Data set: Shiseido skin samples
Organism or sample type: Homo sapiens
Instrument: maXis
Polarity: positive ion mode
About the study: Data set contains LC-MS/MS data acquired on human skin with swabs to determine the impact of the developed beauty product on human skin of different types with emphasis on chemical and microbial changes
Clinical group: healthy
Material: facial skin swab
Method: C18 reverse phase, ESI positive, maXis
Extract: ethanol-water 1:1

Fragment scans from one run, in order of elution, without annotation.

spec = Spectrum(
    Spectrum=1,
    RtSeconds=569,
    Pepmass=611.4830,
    moz=[611.4847,609.9313,609.8613,609.7471,609.4013,594.6906,586.3603,569.5827,535.8751,527.4175,515.3222,513.2760,503.3241,487.3217,483.3623,456.3263,425.3426,402.8466,367.2639,322.8975,322.6907,309.2917,283.2561,235.1530,227.2097,201.1749,169.1203,99.0810],
    ab=[999,14,18,52,51,15,10,16,19,10,11,10,9,12,12,10,15,11,10,9,11,13,12,11,12,12,23,17]
)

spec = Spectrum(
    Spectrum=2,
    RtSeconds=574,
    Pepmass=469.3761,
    moz=[469.3758,461.7565,455.3213,441.8096,427.8800,422.7847,344.7734,318.8984,298.9748,288.1699,287.1658,286.1392],
    ab=[999,183,103,87,40,181,125,104,87,106,159,159]
)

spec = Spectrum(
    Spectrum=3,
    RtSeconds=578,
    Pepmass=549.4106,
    moz=[549.4138,547.9050,547.4305,547.3319,484.2653,483.0184,411.8471,406.3054,405.2804,399.0073,385.3161,384.3134,383.3140,381.4160,377.2647,355.2702,328.2384,327.2580,300.2900,263.1655,262.8990,262.1347,217.0844,184.8876,142.9357,111.1086,101.0916,101.0755],
    ab=[999,58,111,40,64,45,46,67,38,42,43,46,88,45,40,47,46,54,42,39,57,51,53,71,56,74,75,54]
)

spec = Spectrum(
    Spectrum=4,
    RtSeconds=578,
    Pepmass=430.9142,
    moz=[429.3237,429.2568,415.2514,368.8737,362.2249,344.2139,340.8766,301.8758,295.9577,278.9252,249.9793,227.9676,226.9522,205.0049,158.9619,134.9982],
    ab=[229,261,500,163,136,209,139,212,35,282,70,81,999,183,290,314]
)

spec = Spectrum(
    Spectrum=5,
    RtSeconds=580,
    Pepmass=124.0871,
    moz=[124.1440,124.0869,124.0355,123.9692,123.0930],
    ab=[13,999,35,18,121]
)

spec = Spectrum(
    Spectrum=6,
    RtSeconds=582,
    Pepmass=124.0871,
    moz=[124.0877,124.0349,123.0926,123.0555],
    ab=[999,14,104,20]
)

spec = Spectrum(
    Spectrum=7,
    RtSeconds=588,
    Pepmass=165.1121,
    moz=[123.1131],
    ab=[999]
)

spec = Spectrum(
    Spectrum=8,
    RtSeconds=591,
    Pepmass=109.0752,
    moz=[109.0768],
    ab=[999]
)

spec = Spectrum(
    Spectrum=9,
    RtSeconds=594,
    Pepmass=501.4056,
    moz=[501.4045,499.3791,498.7485,491.6004,452.8493,438.8123,437.8637,436.8702,422.8054,390.8563,377.2634,368.1499,362.8528,346.8200,345.0109,344.1345,340.8708,324.8651,322.8691,301.8892,300.8809,296.9916,226.9476,224.9066,216.9158,158.9623],
    ab=[999,60,33,55,26,32,38,42,59,112,25,33,35,32,33,37,42,24,139,45,41,30,128,16,36,53]
)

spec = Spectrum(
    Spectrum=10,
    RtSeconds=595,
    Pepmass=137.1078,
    moz=[137.1089,136.0861],
    ab=[999,508]
)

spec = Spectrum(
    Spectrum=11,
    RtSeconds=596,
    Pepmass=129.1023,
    moz=[129.0991,128.0874],
    ab=[999,283]
)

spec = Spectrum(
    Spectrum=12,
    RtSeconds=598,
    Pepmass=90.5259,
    moz=[88.0235,87.8820,79.0189],
    ab=[999,46,485]
)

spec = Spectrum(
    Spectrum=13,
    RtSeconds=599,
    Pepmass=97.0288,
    moz=[97.0785,97.0109,96.9931,96.0085],
    ab=[999,636,417,539]
)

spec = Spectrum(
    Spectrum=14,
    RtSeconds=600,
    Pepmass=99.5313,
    moz=[98.0275,97.0290,91.0257,89.0141,88.0234,88.0030,87.0072,82.0266,80.9927,79.0175],
    ab=[24,665,23,21,999,47,88,24,28,292]
)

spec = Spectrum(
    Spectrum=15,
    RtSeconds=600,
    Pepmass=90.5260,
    moz=[88.0811,88.0235,79.0194],
    ab=[56,999,204]
)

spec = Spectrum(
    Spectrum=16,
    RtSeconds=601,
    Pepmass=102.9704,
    moz=[102.9705,97.0276,90.0199,88.0246,85.9608,84.9604,81.0166,79.0180],
    ab=[377,284,51,204,30,999,32,210]
)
